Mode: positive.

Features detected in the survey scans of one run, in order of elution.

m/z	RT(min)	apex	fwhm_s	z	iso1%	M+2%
586.499	15.78	4.3e1	8	-	-	-
577.514	15.78	4.2e1	7	-	-	-
642.554	15.78	3.8e1	11	-	-	-
688.633	15.78	3.5e1	5	-	-	-
549.485	15.78	3.3e1	16	-	-	-
533.448	15.78	2.0e1	4	-	-	-
710.638	15.78	1.9e1	4	-	-	-
453.763	15.78	1.4e1	5	-	-	-
650.615	15.79	6.4e1	8	-	-	-
648.591	15.79	6.0e1	6	-	-	-
144.987	15.79	6.0e1	22	-	-	-
658.581	15.79	4.2e1	4	-	-	-
145.956	15.79	2.9e1	3	-	-	-
611.587	15.79	2.6e1	6	-	-	-
609.573	15.80	4.6e1	8	-	-	-
670.585	15.80	3.5e1	6	-	-	-
397.197	15.80	3.1e1	3	-	-	-
665.630	15.80	3.0e1	3	-	-	-
713.632	15.80	1.6e1	5	-	-	-
523.478	15.80	3.0e1	4	-	-	-
114.022	15.80	8.1e0	3	-	-	-
616.546	15.81	5.2e1	20	-	-	-
284.900	15.81	2.1e1	7	-	-	-
687.629	15.81	1.9e1	2	-	-	-
644.570	15.82	4.8e1	10	-	-	-
607.551	15.82	4.7e1	10	-	-	-
623.599	15.82	4.6e1	4	-	-	-
243.876	15.82	3.9e1	6	-	-	-
546.459	15.82	3.1e1	6	-	-	-
675.598	15.82	2.8e1	5	-	-	-
544.451	15.82	1.8e1	9	-	-	-
103.962	15.82	1.7e1	11	-	-	-
165.991	15.82	1.5e1	8	-	-	-
186.149	15.82	1.2e1	7	-	-	-
456.417	15.82	1.1e1	7	-	-	-
588.525	15.83	5.1e1	6	-	-	-
569.556	15.83	4.1e1	8	-	-	-
229.145	15.83	2.7e1	5	-	-	-
492.433	15.83	2.4e1	5	-	-	-
482.436	15.83	2.2e1	4	-	-	-
226.949	15.83	1.8e1	4	-	-	-
596.573	15.84	6.4e1	4	-	-	-
614.517	15.84	4.1e1	5	-	-	-
569.542	15.84	3.9e1	5	-	-	-
575.493	15.84	3.1e1	4	-	-	-
436.341	15.84	2.4e1	4	-	-	-
495.429	15.84	2.0e1	4	-	-	-
215.122	15.84	1.5e1	6	-	-	-
601.378	15.84	1.4e1	4	-	-	-
567.529	15.85	5.2e1	6	-	-	-
663.601	15.85	3.0e1	5	-	-	-
441.297	15.86	6.2e1	5	-	-	-
510.468	15.86	5.0e1	5	-	-	-
673.599	15.86	2.6e1	8	-	-	-
584.567	15.86	2.0e1	8	-	-	-
129.990	15.86	1.3e1	6	-	-	-
472.471	15.86	8.1e0	3	-	-	-
485.323	15.86	5.3e1	5	-	-	-
658.574	15.86	4.4e1	4	-	-	-
612.599	15.86	2.7e1	7	-	-	-
660.606	15.87	5.3e1	6	1	60	110
512.492	15.87	4.0e1	4	-	-	-
637.605	15.87	3.9e1	8	-	-	-
649.603	15.87	3.4e1	13	-	-	-
670.573	15.87	3.2e1	5	-	-	-
653.621	15.87	3.1e1	4	-	-	-
506.429	15.87	3.0e1	4	-	-	-
575.483	15.87	3.0e1	6	-	-	-
586.509	15.87	2.7e1	3	-	-	-
480.357	15.87	2.1e1	6	-	-	-
707.664	15.87	1.6e1	4	-	-	-
170.098	15.87	1.1e1	7	-	-	-
600.511	15.88	3.8e1	6	-	-	-
675.619	15.88	3.3e1	5	-	-	-
691.632	15.88	3.0e1	5	-	-	-
537.484	15.88	2.9e1	7	-	-	-
528.520	15.88	2.7e1	5	-	-	-
717.669	15.88	2.2e1	5	-	-	-
530.434	15.88	2.0e1	4	-	-	-
557.531	15.88	1.9e1	5	-	-	-
182.191	15.88	1.8e1	7	-	-	-
138.979	15.88	1.7e1	6	-	-	-
697.597	15.88	1.5e1	5	-	-	-
567.535	15.89	5.8e1	8	-	-	-
596.566	15.89	4.7e1	4	-	-	-
560.478	15.89	4.5e1	5	-	-	-
623.578	15.89	4.4e1	4	-	-	-
427.281	15.89	2.6e1	3	-	-	-
685.595	15.89	2.6e1	5	-	-	-
719.673	15.89	2.2e1	3	-	-	-
699.624	15.89	2.0e1	6	-	-	-
395.213	15.89	1.6e1	6	-	-	-
454.420	15.89	1.4e1	4	-	-	-
638.610	15.90	6.1e1	6	-	-	-
581.543	15.90	4.7e1	10	-	-	-
642.564	15.90	3.4e1	9	-	-	-
597.570	15.90	3.2e1	4	-	-	-
484.457	15.90	2.8e1	4	-	-	-
743.666	15.90	9.1e0	6	-	-	-
522.472	15.91	5.6e1	16	-	-	-
644.579	15.91	4.4e1	5	-	-	-
706.667	15.91	3.2e1	5	-	-	-
601.502	15.91	3.0e1	9	-	-	-
555.537	15.91	2.9e1	6	-	-	-
529.348	15.91	2.0e1	4	-	-	-
556.441	15.91	1.7e1	5	-	-	-
761.712	15.91	1.0e1	5	-	-	-
124.094	15.91	9.1e0	6	-	-	-
678.631	15.91	4.4e1	7	-	-	-
532.458	15.91	2.9e1	5	-	-	-
525.495	15.91	2.6e1	7	-	-	-
229.137	15.91	2.2e1	4	-	-	-
927.168	15.91	2.2e1	6	-	-	-
548.485	15.92	6.4e1	20	-	-	-
630.551	15.92	5.0e1	17	-	-	-
678.644	15.92	4.8e1	4	-	-	-
510.477	15.92	4.6e1	7	-	-	-
537.495	15.92	3.2e1	6	-	-	-
629.527	15.92	3.1e1	7	-	-	-
734.673	15.92	2.5e1	4	-	-	-
406.312	15.92	1.9e1	6	-	-	-
756.646	15.92	1.7e1	4	-	-	-
114.021	15.92	1.5e1	6	-	-	-
139.990	15.93	6.4e1	7	-	-	-
588.516	15.93	5.2e1	3	-	-	-
621.581	15.93	4.7e1	6	-	-	-
600.503	15.93	4.3e1	4	-	-	-
814.449	15.93	4.3e1	6	-	-	-
546.471	15.93	3.8e1	14	-	-	-
338.331	15.93	3.1e1	6	-	-	-
629.547	15.93	2.8e1	8	-	-	-
413.245	15.93	2.6e1	3	-	-	-
547.473	15.93	2.3e1	5	-	-	-
186.979	15.93	2.2e1	4	-	-	-
758.674	15.93	1.6e1	6	-	-	-
495.447	15.93	1.5e1	7	-	-	-
760.709	15.93	1.0e1	3	-	-	-
664.605	15.94	4.7e1	3	-	-	-
617.540	15.94	3.7e1	5	-	-	-
586.505	15.94	3.4e1	3	-	-	-
659.579	15.94	3.4e1	4	-	-	-
273.159	15.94	2.3e1	6	-	-	-
562.500	15.95	6.5e1	18	-	-	-
676.612	15.95	5.2e1	4	-	-	-
605.541	15.95	4.3e1	8	-	-	-
631.547	15.95	3.8e1	10	-	-	-
609.574	15.95	3.7e1	3	-	-	-
572.478	15.95	3.5e1	8	-	-	-
603.523	15.95	3.4e1	3	-	-	-
642.550	15.95	3.4e1	6	-	-	-
712.621	15.95	2.9e1	5	-	-	-
556.554	15.95	2.3e1	4	-	-	-
529.337	15.95	2.3e1	4	-	-	-
534.475	15.96	4.0e1	8	-	-	-
113.020	15.96	2.8e1	12	-	-	-
697.608	15.96	1.8e1	4	-	-	-
223.989	15.96	1.8e1	3	-	-	-
149.029	15.96	1.0e1	5	-	-	-
582.559	15.97	5.7e1	5	-	-	-
666.644	15.97	4.3e1	11	-	-	-
496.458	15.97	3.8e1	6	-	-	-
589.516	15.97	3.8e1	12	-	-	-
215.126	15.97	2.3e1	13	-	-	-
484.466	15.97	2.1e1	5	-	-	-
733.669	15.97	1.3e1	6	-	-	-
598.567	15.97	4.4e1	5	-	-	-
500.487	15.97	2.7e1	7	-	-	-
541.524	15.97	2.6e1	5	-	-	-
145.956	15.97	2.6e1	4	-	-	-
535.472	15.97	2.5e1	10	-	-	-
506.447	15.97	2.5e1	9	-	-	-
518.444	15.97	2.3e1	4	-	-	-
731.666	15.97	1.7e1	8	-	-	-
622.591	15.98	6.2e1	4	-	-	-
616.536	15.98	5.7e1	28	-	-	-
602.522	15.98	5.5e1	18	-	-	-
524.479	15.98	5.4e1	5	-	-	-
591.528	15.98	4.7e1	18	-	-	-
621.567	15.98	4.5e1	3	-	-	-
691.640	15.98	2.9e1	3	-	-	-
643.563	15.98	2.7e1	3	-	-	-
573.485	15.98	2.4e1	7	-	-	-
633.394	15.98	2.2e1	8	-	-	-
101.015	15.98	1.1e1	10	-	-	-
624.596	15.99	5.6e1	10	-	-	-
588.507	15.99	4.8e1	5	-	-	-
658.578	15.99	4.3e1	3	-	-	-
553.512	15.99	3.8e1	6	-	-	-
642.538	15.99	3.5e1	2	-	-	-
558.464	15.99	2.7e1	10	-	-	-
679.653	15.99	2.4e1	5	-	-	-
443.315	15.99	1.3e1	7	-	-	-
397.280	16.00	6.0e1	7	-	-	-
674.614	16.00	5.3e1	8	-	-	-
441.292	16.00	5.1e1	6	-	-	-
672.600	16.00	4.7e1	14	-	-	-
569.548	16.00	3.6e1	11	-	-	-
611.591	16.00	2.9e1	10	-	-	-
746.694	16.00	2.1e1	3	-	-	-
284.908	16.00	1.6e1	4	-	-	-
105.962	16.00	8.1e0	3	-	-	-
676.623	16.01	6.1e1	6	-	-	-
623.592	16.01	4.3e1	10	-	-	-
645.569	16.01	3.3e1	9	-	-	-
540.510	16.02	5.9e1	4	-	-	-
595.554	16.02	5.2e1	9	-	-	-
413.252	16.02	4.1e1	7	-	-	-
551.515	16.02	3.9e1	4	-	-	-
700.616	16.02	3.5e1	8	-	-	-
542.532	16.02	2.9e1	8	-	-	-
466.405	16.02	1.3e1	2	-	-	-
539.500	16.02	3.7e1	9	-	-	-
520.450	16.02	2.9e1	5	-	-	-
485.315	16.02	2.1e1	5	-	-	-
726.632	16.02	1.8e1	6	-	-	-
733.685	16.02	1.8e1	3	-	-	-
186.148	16.02	1.4e1	5	-	-	-
602.534	16.03	4.7e1	5	-	-	-
704.650	16.03	3.9e1	6	-	-	-
628.536	16.03	3.6e1	5	-	-	-
537.483	16.03	3.4e1	11	-	-	-
182.188	16.03	2.1e1	2	-	-	-
635.589	16.04	4.9e1	5	-	-	-
688.625	16.04	4.2e1	5	-	-	-
512.490	16.04	3.8e1	13	-	-	-
633.565	16.04	3.7e1	5	-	-	-
600.512	16.04	3.1e1	5	-	-	-
186.982	16.04	2.9e1	5	-	-	-
722.683	16.04	2.3e1	3	-	-	-
101.513	16.04	1.4e1	7	-	-	-
610.581	16.05	6.1e1	27	-	-	-
656.564	16.05	4.1e1	11	-	-	-
628.542	16.05	3.8e1	5	-	-	-
937.503	16.05	1.8e1	11	-	-	-
515.323	16.05	1.7e1	4	-	-	-
571.553	16.05	1.1e1	4	-	-	-
630.545	16.06	5.5e1	3	-	-	-
593.545	16.06	5.4e1	21	-	-	-
674.607	16.06	5.0e1	6	-	-	-
146.980	16.06	3.3e1	5	-	-	-
677.626	16.06	3.1e1	7	-	-	-
711.632	16.06	2.4e1	5	-	-	-
519.431	16.06	1.4e1	3	-	-	-
563.495	16.07	4.2e1	3	-	-	-
551.497	16.07	3.6e1	6	-	-	-
572.485	16.07	3.1e1	10	-	-	-
243.882	16.07	2.8e1	6	-	-	-
811.427	16.07	2.3e1	5	-	-	-
712.618	16.07	1.8e1	4	-	-	-
646.578	16.08	6.4e1	17	-	-	-
526.498	16.08	4.7e1	22	-	-	-
577.512	16.08	4.4e1	13	-	-	-
692.659	16.08	3.9e1	3	-	-	-
633.576	16.08	3.9e1	4	-	-	-
617.536	16.08	3.9e1	7	-	-	-
675.602	16.08	3.4e1	8	-	-	-
111.523	16.08	3.2e1	10	-	-	-
265.961	16.08	3.2e1	4	-	-	-
226.946	16.08	2.7e1	14	-	-	-
182.964	16.08	2.5e1	8	-	-	-
480.406	16.08	2.0e1	4	-	-	-
565.516	16.08	5.5e1	7	-	-	-
510.469	16.08	4.3e1	9	-	-	-
614.526	16.08	4.2e1	11	-	-	-
102.092	16.08	2.4e1	6	-	-	-
545.449	16.08	1.3e1	5	-	-	-
524.483	16.09	5.7e1	8	-	-	-
441.282	16.09	4.8e1	7	-	-	-
670.574	16.09	4.5e1	7	-	-	-
508.460	16.09	3.8e1	6	-	-	-
141.987	16.09	3.3e1	5	-	-	-
575.499	16.09	2.9e1	7	-	-	-
555.539	16.09	2.4e1	7	-	-	-
523.484	16.09	2.3e1	5	-	-	-
223.993	16.09	2.1e1	6	-	-	-
609.577	16.10	4.0e1	5	-	-	-
601.521	16.10	2.8e1	7	-	-	-
547.465	16.10	2.2e1	4	-	-	-
746.689	16.10	1.9e1	6	-	-	-
760.695	16.10	1.3e1	5	-	-	-
605.550	16.11	4.5e1	5	-	-	-
719.647	16.11	1.9e1	4	-	-	-
495.439	16.11	1.3e1	6	-	-	-
767.388	16.11	1.1e1	4	-	-	-
124.092	16.11	1.0e1	6	-	-	-
610.590	16.12	6.4e1	6	-	-	-
607.557	16.12	5.1e1	15	-	-	-
623.578	16.12	4.8e1	4	-	-	-
704.654	16.12	4.0e1	4	-	-	-
672.588	16.12	3.7e1	7	-	-	-
600.502	16.12	3.6e1	3	-	-	-
525.486	16.12	3.2e1	7	-	-	-
699.577	16.12	1.7e1	6	-	-	-
304.965	16.12	1.2e1	4	-	-	-
536.487	16.13	5.6e1	14	-	-	-
644.564	16.13	5.1e1	8	-	-	-
534.467	16.13	4.3e1	14	-	-	-
273.158	16.13	2.7e1	4	-	-	-
640.526	16.13	2.6e1	4	-	-	-
647.581	16.13	4.8e1	10	-	-	-
649.593	16.13	4.5e1	5	-	-	-
628.537	16.13	4.4e1	8	-	-	-
702.644	16.13	4.1e1	4	-	-	-
631.539	16.13	3.5e1	2	-	-	-
103.963	16.13	2.2e1	17	-	-	-
301.138	16.13	1.9e1	5	-	-	-
678.635	16.14	5.8e1	9	1	61	-
524.491	16.14	5.8e1	13	-	-	-
588.514	16.14	5.7e1	11	-	-	-
581.541	16.14	4.9e1	9	-	-	-
496.455	16.14	3.9e1	4	-	-	-
680.652	16.14	3.7e1	4	-	-	-
397.273	16.14	2.7e1	4	-	-	-
691.642	16.14	2.6e1	4	-	-	-
443.323	16.14	1.4e1	4	-	-	-
621.576	16.15	4.5e1	6	-	-	-
520.460	16.15	2.8e1	3	-	-	-
223.987	16.15	2.5e1	4	-	-	-
734.652	16.15	2.5e1	3	-	-	-
730.651	16.15	2.4e1	6	-	-	-
557.548	16.15	1.6e1	5	-	-	-
562.501	16.16	5.9e1	6	-	-	-
674.597	16.16	4.8e1	7	-	-	-
567.536	16.16	4.8e1	4	-	-	-
645.558	16.16	4.3e1	22	-	-	-
700.614	16.16	3.7e1	8	-	-	-
111.527	16.16	3.4e1	7	-	-	-
665.630	16.16	3.3e1	3	-	-	-
602.523	16.17	5.4e1	8	-	-	-
548.478	16.17	4.5e1	5	-	-	-
637.599	16.17	3.7e1	5	-	-	-
726.649	16.17	2.3e1	5	-	-	-
145.959	16.17	2.0e1	5	-	-	-
505.406	16.17	1.2e1	6	-	-	-
217.106	16.17	9.8e0	5	-	-	-
676.622	16.18	5.0e1	19	-	-	-
184.988	16.18	4.1e1	8	-	-	-
534.476	16.18	3.9e1	8	-	-	-
685.590	16.18	2.2e1	5	-	-	-
648.598	16.19	6.2e1	5	-	-	-
609.566	16.19	5.5e1	7	-	-	-
560.482	16.19	4.2e1	10	-	-	-
546.469	16.19	4.0e1	13	-	-	-
273.162	16.19	3.5e1	9	-	-	-
706.661	16.19	3.2e1	4	-	-	-
338.336	16.19	3.1e1	7	-	-	-
506.448	16.19	2.9e1	4	-	-	-
500.487	16.19	1.8e1	4	-	-	-
656.572	16.19	4.4e1	6	-	-	-
651.609	16.19	4.2e1	8	-	-	-
146.985	16.19	3.9e1	46	-	-	-
716.651	16.19	2.9e1	8	-	-	-
617.380	16.19	2.0e1	3	-	-	-
579.533	16.20	5.4e1	5	-	-	-
633.554	16.20	4.7e1	4	-	-	-
600.519	16.20	4.4e1	6	-	-	-
577.507	16.20	4.0e1	7	-	-	-
598.588	16.20	3.4e1	3	-	-	-
583.571	16.20	2.6e1	4	-	-	-
129.995	16.20	2.2e1	7	-	-	-
492.426	16.20	1.6e1	10	-	-	-
545.427	16.20	1.4e1	6	-	-	-
788.681	16.20	1.0e1	3	-	-	-
662.613	16.21	5.8e1	5	1	58	-
670.588	16.21	3.8e1	5	-	-	-
569.540	16.21	3.7e1	5	-	-	-
689.620	16.21	3.1e1	4	-	-	-
533.457	16.21	2.3e1	4	-	-	-
713.611	16.21	1.8e1	4	-	-	-
736.634	16.21	1.6e1	4	-	-	-
112.522	16.21	1.5e1	8	-	-	-
100.018	16.21	1.3e1	6	-	-	-
540.512	16.22	5.6e1	6	-	-	-
585.405	16.22	5.0e1	4	-	-	-
537.482	16.22	3.7e1	5	-	-	-
226.950	16.22	2.8e1	5	-	-	-
185.114	16.22	1.2e1	4	-	-	-
496.456	16.23	3.4e1	6	-	-	-
647.590	16.23	3.2e1	3	-	-	-
265.956	16.23	3.0e1	5	-	-	-
542.535	16.23	2.7e1	9	-	-	-
430.896	16.23	1.0e1	6	-	-	-
644.566	16.24	5.0e1	9	-	-	-
581.549	16.24	4.9e1	7	-	-	-
553.514	16.24	4.3e1	6	-	-	-
143.960	16.24	3.1e1	6	-	-	-
558.463	16.24	2.0e1	5	-	-	-
690.626	16.24	4.6e1	7	-	-	-
569.546	16.24	3.6e1	11	-	-	-
441.278	16.24	3.1e1	3	-	-	-
584.555	16.24	2.6e1	4	-	-	-
599.490	16.24	2.4e1	5	-	-	-
664.619	16.25	5.9e1	7	-	-	-
672.583	16.25	5.2e1	12	-	-	-
619.540	16.25	4.6e1	3	-	-	-
603.528	16.25	4.4e1	8	-	-	-
617.530	16.25	3.9e1	8	-	-	-
170.095	16.25	1.0e1	3	-	-	-
646.587	16.26	6.5e1	3	-	-	-
602.525	16.26	6.0e1	5	-	-	-
